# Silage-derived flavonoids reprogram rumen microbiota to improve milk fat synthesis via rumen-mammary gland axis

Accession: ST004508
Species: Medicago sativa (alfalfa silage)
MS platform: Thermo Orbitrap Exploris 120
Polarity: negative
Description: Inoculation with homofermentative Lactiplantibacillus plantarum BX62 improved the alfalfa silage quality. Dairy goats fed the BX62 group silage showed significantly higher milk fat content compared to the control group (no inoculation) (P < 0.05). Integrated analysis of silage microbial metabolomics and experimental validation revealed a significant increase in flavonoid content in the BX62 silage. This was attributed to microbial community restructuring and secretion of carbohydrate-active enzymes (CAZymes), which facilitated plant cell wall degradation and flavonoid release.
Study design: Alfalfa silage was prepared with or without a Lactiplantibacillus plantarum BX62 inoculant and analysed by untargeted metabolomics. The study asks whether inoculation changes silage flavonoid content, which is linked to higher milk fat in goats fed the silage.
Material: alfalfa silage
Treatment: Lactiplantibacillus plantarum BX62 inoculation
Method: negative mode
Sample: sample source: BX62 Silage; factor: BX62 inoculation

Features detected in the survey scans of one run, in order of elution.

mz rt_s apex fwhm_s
464.596 204 2.3e6 6
423.168 204 2.2e6 4
777.861 204 2.1e6 2
496.218 204 1.8e6 4
287.091 204 1.3e6 2
943.849 204 1.1e6 4
957.968 204 4.3e6 2
1038.511 204 3.6e6 3
1096.534 204 3.1e6 2
659.270 204 2.3e6 5
577.262 204 2.2e6 4
648.286 204 1.6e6 2
297.170 204 1.6e6 6
495.114 204 1.3e6 3
892.316 204 1.3e6 2
1120.057 204 1.3e6 2
973.361 204 9.8e5 2
523.246 204 9.8e5 2
1008.500 204 9.7e5 2
520.229 204 9.6e5 4
1023.506 204 5.3e6 3
1105.051 204 4.5e6 2
685.324 204 3.9e6 2
1119.556 204 2.9e6 3
619.295 204 1.8e6 4
594.145 204 1.7e6 4
928.345 204 1.2e6 2
517.116 204 1.2e6 4
199.097 205 5.5e6 4
331.092 205 5.1e6 4
1090.047 205 4.1e6 3
386.160 205 3.6e6 3
611.342 205 2.9e6 3
458.142 205 2.4e6 7
367.047 205 1.9e6 3
604.290 205 1.9e6 3
636.258 205 1.7e6 2
585.217 205 1.6e6 4
303.180 205 1.6e6 7
403.102 205 1.4e6 3
375.070 205 1.2e6 4
1031.868 205 1.0e6 2
389.133 205 1.0e6 4
693.339 205 4.1e6 2
612.295 205 4.1e6 2
583.179 205 3.6e6 2
741.201 205 2.6e6 8
597.181 205 2.6e6 4
562.257 205 2.5e6 4
599.174 205 2.5e6 2
252.087 205 2.5e6 8
647.102 205 2.5e6 3
303.099 205 2.1e6 2
405.175 205 1.9e6 6
409.114 205 1.9e6 4
591.290 205 1.9e6 2
71.014 205 1.5e6 3
656.805 205 1.5e6 2
958.355 205 1.5e6 4
330.118 205 1.5e6 2
661.283 205 1.3e6 2
395.007 205 1.3e6 4
943.350 205 1.2e6 5
580.280 205 1.2e6 4
325.165 205 1.2e6 7
381.203 205 1.2e6 4
569.091 205 1.1e6 2
313.034 205 7.4e6 3
631.107 205 7.1e6 2
678.334 205 6.2e6 2
401.147 205 4.6e6 4
629.091 205 2.7e6 2
461.181 205 2.5e6 2
605.139 205 1.9e6 2
743.216 205 1.5e6 4
567.315 205 1.3e6 2
378.045 205 1.2e6 2
1032.526 205 1.2e6 2
207.102 205 1.2e6 4
377.050 205 1.2e6 2
573.136 205 1.1e6 2
213.112 206 4.1e6 4
415.160 206 3.3e6 5
486.245 206 2.6e6 5
736.314 206 2.2e6 3
385.149 206 2.2e6 6
612.269 206 1.4e6 3
770.366 206 1.2e6 4
702.298 206 1.2e6 1
313.128 206 1.1e6 5
406.235 206 1.1e6 2
317.196 206 3.9e6 3
387.165 206 3.0e6 3
285.133 206 2.7e6 5
711.191 206 1.8e6 4
850.390 206 1.7e6 2
408.222 206 1.4e6 4
552.114 206 1.3e6 3
913.478 206 9.6e5 2
617.092 206 6.6e6 3
